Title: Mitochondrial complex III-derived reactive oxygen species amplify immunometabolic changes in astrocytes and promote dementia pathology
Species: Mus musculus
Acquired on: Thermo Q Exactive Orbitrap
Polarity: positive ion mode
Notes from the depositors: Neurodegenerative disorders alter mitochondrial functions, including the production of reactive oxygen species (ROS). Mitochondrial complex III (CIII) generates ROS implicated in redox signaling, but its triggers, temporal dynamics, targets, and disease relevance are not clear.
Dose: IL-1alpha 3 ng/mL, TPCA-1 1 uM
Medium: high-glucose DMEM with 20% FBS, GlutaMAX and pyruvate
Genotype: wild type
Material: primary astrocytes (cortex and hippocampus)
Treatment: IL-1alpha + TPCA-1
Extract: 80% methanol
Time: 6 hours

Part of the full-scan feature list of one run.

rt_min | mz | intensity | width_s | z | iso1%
13.20 | 225.071 | 3.5e5 | 271 | - | -
13.20 | 207.078 | 1.5e5 | 121 | - | -
13.20 | 326.107 | 1.2e5 | 12 | - | -
13.20 | 668.974 | 9.9e4 | 12 | - | -
13.20 | 709.933 | 8.4e4 | 16 | - | -
13.20 | 333.057 | 8.2e4 | 22 | - | -
13.20 | 709.790 | 7.5e4 | 18 | - | -
13.20 | 644.975 | 4.9e4 | 18 | - | -
13.20 | 645.957 | 4.3e4 | 15 | - | -
13.20 | 734.567 | 4.1e4 | 17 | - | -
13.22 | 589.991 | 3.2e5 | 13 | 1 | 27
13.22 | 589.008 | 1.9e5 | 13 | - | -
13.22 | 124.024 | 1.4e5 | 271 | - | -
13.22 | 348.070 | 1.0e5 | 17 | - | -
13.22 | 366.096 | 9.3e4 | 12 | - | -
13.22 | 827.920 | 6.0e4 | 7 | 2 | 79
13.22 | 142.035 | 5.8e4 | 25 | - | -
13.22 | 398.068 | 4.9e4 | 12 | - | -
13.22 | 136.112 | 3.9e4 | 310 | - | -
13.22 | 360.139 | 3.3e4 | 21 | - | -
13.24 | 183.061 | 3.4e5 | 55 | 1 | 11
13.24 | 631.019 | 2.2e5 | 16 | 1 | 33
13.24 | 551.952 | 1.5e5 | 20 | 1 | 28
13.24 | 649.929 | 1.2e5 | 25 | - | -
13.24 | 608.003 | 9.7e4 | 16 | 1 | 29
13.24 | 470.143 | 8.3e4 | 23 | - | -
13.24 | 291.118 | 7.4e4 | 11 | - | -
13.24 | 199.180 | 6.5e4 | 35 | - | -
13.24 | 375.223 | 3.7e4 | 13 | - | -
13.24 | 554.077 | 3.4e4 | 12 | - | -
13.26 | 508.033 | 6.8e4 | 15 | - | -
13.26 | 224.087 | 6.5e4 | 162 | - | -
13.26 | 709.646 | 4.8e4 | 9 | - | -
13.26 | 508.053 | 4.1e4 | 12 | - | -
13.26 | 933.974 | 3.4e4 | 15 | - | -
13.28 | 567.061 | 2.5e5 | 16 | 1 | 22
13.28 | 912.003 | 7.1e4 | 15 | 1 | 31
13.28 | 262.050 | 6.4e4 | 16 | - | -
13.28 | 97.028 | 5.1e4 | 15 | - | -
13.28 | 828.088 | 5.0e4 | 48 | - | -
13.30 | 389.344 | 1.5e5 | 407 | - | -
13.30 | 164.067 | 5.2e4 | 28 | - | -
13.30 | 790.000 | 4.9e4 | 10 | - | -
13.30 | 359.084 | 4.9e4 | 11 | - | -
13.30 | 98.984 | 4.5e4 | 16 | - | -
13.30 | 137.059 | 3.4e4 | 37 | - | -
13.32 | 278.063 | 3.3e5 | 15 | 1 | 8
13.32 | 243.026 | 2.2e5 | 14 | - | -
13.32 | 127.039 | 1.7e5 | 16 | - | -
13.32 | 665.037 | 9.4e4 | 15 | - | -
13.32 | 207.005 | 5.7e4 | 11 | - | -
13.32 | 270.147 | 5.4e4 | 21 | - | -
13.32 | 809.010 | 4.5e4 | 9 | - | -
13.32 | 538.082 | 4.2e4 | 12 | - | -
13.32 | 502.985 | 3.4e4 | 20 | - | -
13.34 | 261.036 | 3.7e5 | 15 | - | -
13.34 | 284.052 | 5.5e4 | 11 | - | -
13.34 | 687.007 | 4.5e4 | 15 | - | -
13.34 | 768.030 | 3.8e4 | 10 | - | -
13.36 | 225.015 | 1.8e5 | 14 | - | -
13.36 | 283.018 | 1.5e5 | 19 | - | -
13.38 | 589.043 | 3.4e5 | 16 | 1 | 20
13.38 | 205.154 | 3.0e5 | 20 | 1 | 10
13.38 | 309.165 | 1.0e5 | 25 | - | -
13.38 | 334.124 | 4.0e4 | 18 | - | -
13.40 | 118.082 | 4.8e4 | 37 | - | -
13.42 | 611.025 | 5.7e4 | 16 | - | -
13.45 | 744.081 | 3.0e5 | 14 | 1 | 25
13.47 | 426.990 | 1.1e5 | 16 | - | -
13.51 | 416.859 | 4.6e4 | 15 | - | -
13.51 | 353.920 | 3.4e4 | 18 | - | -
13.53 | 414.883 | 3.4e5 | 23 | 1 | 14
13.53 | 358.934 | 4.6e4 | 54 | - | -
13.53 | 359.930 | 3.7e4 | 60 | - | -
13.55 | 248.076 | 4.2e5 | 30 | - | -
13.55 | 436.865 | 1.8e5 | 19 | 1 | 14
13.55 | 358.875 | 8.5e4 | 19 | - | -
13.55 | 118.082 | 5.1e4 | 72 | - | -
13.55 | 645.130 | 4.8e4 | 14 | - | -
13.57 | 336.893 | 8.1e4 | 19 | - | -
13.57 | 416.872 | 7.6e4 | 24 | - | -
13.57 | 438.841 | 7.0e4 | 17 | - | -
13.60 | 177.050 | 1.6e5 | 13 | - | -
13.60 | 210.100 | 1.0e5 | 46 | - | -
13.60 | 176.139 | 9.5e4 | 35 | - | -
13.62 | 357.933 | 3.0e5 | 58 | - | -
13.62 | 176.037 | 1.9e5 | 14 | - | -
13.62 | 134.045 | 1.4e5 | 17 | - | -
13.62 | 199.032 | 6.2e4 | 12 | - | -
13.62 | 185.128 | 4.0e4 | 28 | - | -
13.64 | 263.087 | 1.9e5 | 14 | 1 | 11
13.64 | 295.996 | 9.1e4 | 14 | - | -
13.64 | 627.199 | 8.1e4 | 15 | 1 | 21
13.64 | 249.079 | 5.7e4 | 29 | - | -
13.64 | 118.082 | 4.9e4 | 13 | - | -
13.66 | 375.114 | 3.8e4 | 18 | - | -
13.68 | 274.014 | 3.7e5 | 18 | 1 | 12
13.70 | 426.006 | 5.9e4 | 14 | - | -
13.72 | 404.024 | 3.6e5 | 15 | 1 | 11
13.72 | 369.249 | 1.0e5 | 27 | - | -
13.72 | 319.113 | 3.5e4 | 13 | - | -
13.76 | 357.249 | 3.0e5 | 24 | 1 | 20
13.76 | 366.096 | 2.7e5 | 11 | 1 | 14
13.76 | 298.187 | 1.6e5 | 16 | 1 | 16
13.76 | 733.103 | 1.1e5 | 15 | 1 | 34
13.76 | 340.080 | 9.9e4 | 11 | - | -
13.76 | 179.128 | 9.0e4 | 26 | - | -
13.76 | 657.122 | 8.8e4 | 18 | 1 | 26
13.76 | 831.081 | 6.1e4 | 13 | 1 | 46
13.76 | 651.114 | 5.4e4 | 14 | - | -
13.76 | 276.118 | 4.8e4 | 13 | - | -
13.76 | 323.078 | 3.4e4 | 16 | - | -
13.79 | 249.071 | 9.4e4 | 11 | - | -
13.79 | 306.075 | 5.7e4 | 15 | - | -
13.79 | 324.085 | 5.5e4 | 11 | - | -
13.79 | 233.058 | 3.4e4 | 13 | - | -
13.81 | 307.584 | 8.3e4 | 14 | - | -
13.81 | 588.073 | 6.6e4 | 18 | - | -
13.83 | 192.050 | 1.9e5 | 14 | - | -
13.83 | 147.112 | 1.8e5 | 20 | - | -
13.83 | 799.150 | 3.4e4 | 13 | - | -
13.85 | 304.024 | 4.4e4 | 14 | - | -
13.87 | 208.982 | 2.5e5 | 15 | - | -
13.87 | 204.026 | 9.6e4 | 14 | - | -
13.87 | 228.026 | 5.4e4 | 14 | - | -
13.87 | 524.882 | 4.1e4 | 23 | - | -
13.87 | 821.129 | 3.8e4 | 11 | - | -
13.89 | 187.000 | 4.3e5 | 15 | - | -
13.89 | 404.922 | 1.0e5 | 19 | - | -
13.89 | 328.940 | 7.6e4 | 21 | - | -
13.89 | 347.972 | 5.9e4 | 15 | - | -
13.89 | 140.994 | 4.7e4 | 14 | - | -
13.89 | 326.933 | 3.6e4 | 15 | - | -
13.91 | 556.137 | 7.5e4 | 13 | - | -
13.91 | 426.904 | 4.3e4 | 19 | - | -
13.91 | 502.899 | 3.6e4 | 22 | - | -
13.93 | 230.964 | 1.4e5 | 18 | - | -
13.96 | 366.925 | 4.0e4 | 16 | - | -
13.98 | 442.146 | 3.2e5 | 14 | 1 | 29
13.98 | 207.081 | 5.4e4 | 18 | - | -
14.00 | 238.037 | 1.4e5 | 14 | - | -
14.00 | 295.093 | 5.0e4 | 14 | - | -
14.02 | 277.102 | 8.4e4 | 14 | - | -
14.02 | 464.128 | 6.8e4 | 16 | - | -
14.04 | 305.097 | 1.6e5 | 13 | 1 | 15
14.04 | 327.079 | 9.6e4 | 13 | - | -
14.04 | 496.832 | 3.6e4 | 23 | - | -
14.06 | 183.974 | 1.4e5 | 32 | - | -
14.06 | 330.072 | 9.2e4 | 57 | - | -
14.06 | 218.149 | 6.3e4 | 21 | - | -
14.06 | 460.835 | 4.3e4 | 25 | - | -
14.06 | 438.853 | 3.7e4 | 36 | - | -
14.09 | 262.906 | 1.6e5 | 26 | - | -
14.09 | 380.857 | 1.1e5 | 26 | - | -
14.09 | 458.847 | 8.9e4 | 23 | - | -
14.09 | 590.088 | 8.9e4 | 14 | 1 | 20
14.09 | 322.965 | 7.1e4 | 34 | - | -
14.09 | 300.891 | 5.6e4 | 25 | - | -
14.11 | 379.915 | 1.7e5 | 29 | - | -
14.11 | 158.922 | 5.4e4 | 29 | - | -
14.11 | 456.839 | 4.7e4 | 27 | - | -
14.11 | 360.883 | 3.9e4 | 25 | - | -
14.15 | 164.930 | 5.9e4 | 27 | - | -
14.15 | 401.897 | 3.6e4 | 26 | - | -
14.17 | 377.000 | 2.0e5 | 13 | - | -
14.17 | 240.924 | 1.3e5 | 29 | - | -
14.17 | 372.045 | 1.2e5 | 13 | - | -
14.20 | 263.087 | 1.4e5 | 14 | - | -
14.20 | 191.139 | 1.1e5 | 17 | - | -
14.20 | 234.077 | 1.1e5 | 48 | - | -
14.20 | 291.082 | 1.0e5 | 14 | - | -
14.20 | 313.063 | 8.6e4 | 12 | - | -
14.20 | 412.894 | 3.4e4 | 30 | - | -
14.22 | 243.983 | 8.8e4 | 27 | - | -
14.22 | 243.157 | 3.5e4 | 23 | - | -
14.30 | 212.953 | 7.5e4 | 12 | - | -
14.30 | 271.053 | 4.8e4 | 13 | - | -
14.30 | 386.912 | 4.5e4 | 14 | - | -
14.33 | 249.071 | 2.7e5 | 14 | 1 | 9
14.35 | 775.210 | 4.5e4 | 23 | - | -
14.37 | 626.903 | 1.4e5 | 18 | 1 | 24
14.37 | 724.877 | 9.7e4 | 18 | 1 | 30
14.37 | 379.905 | 4.6e4 | 28 | - | -
14.37 | 569.952 | 4.2e4 | 23 | - | -
14.37 | 794.884 | 3.6e4 | 8 | - | -
14.37 | 528.923 | 3.4e4 | 17 | - | -
14.39 | 506.958 | 3.0e5 | 24 | - | -
14.39 | 444.031 | 2.1e5 | 17 | 1 | 13
14.39 | 702.897 | 1.7e5 | 18 | 1 | 24
14.39 | 310.920 | 3.6e4 | 13 | - | -
14.39 | 674.924 | 3.6e4 | 10 | - | -
14.39 | 772.902 | 3.5e4 | 11 | - | -
14.41 | 506.943 | 3.7e5 | 17 | 1 | 26
14.41 | 604.920 | 3.1e5 | 18 | 1 | 25
14.41 | 524.954 | 2.2e5 | 17 | - | -
14.41 | 168.989 | 2.2e5 | 13 | - | -
14.41 | 190.971 | 1.1e5 | 14 | - | -
14.41 | 210.016 | 9.7e4 | 11 | - | -
14.41 | 528.941 | 7.9e4 | 19 | - | -
14.41 | 541.981 | 7.9e4 | 15 | - | -
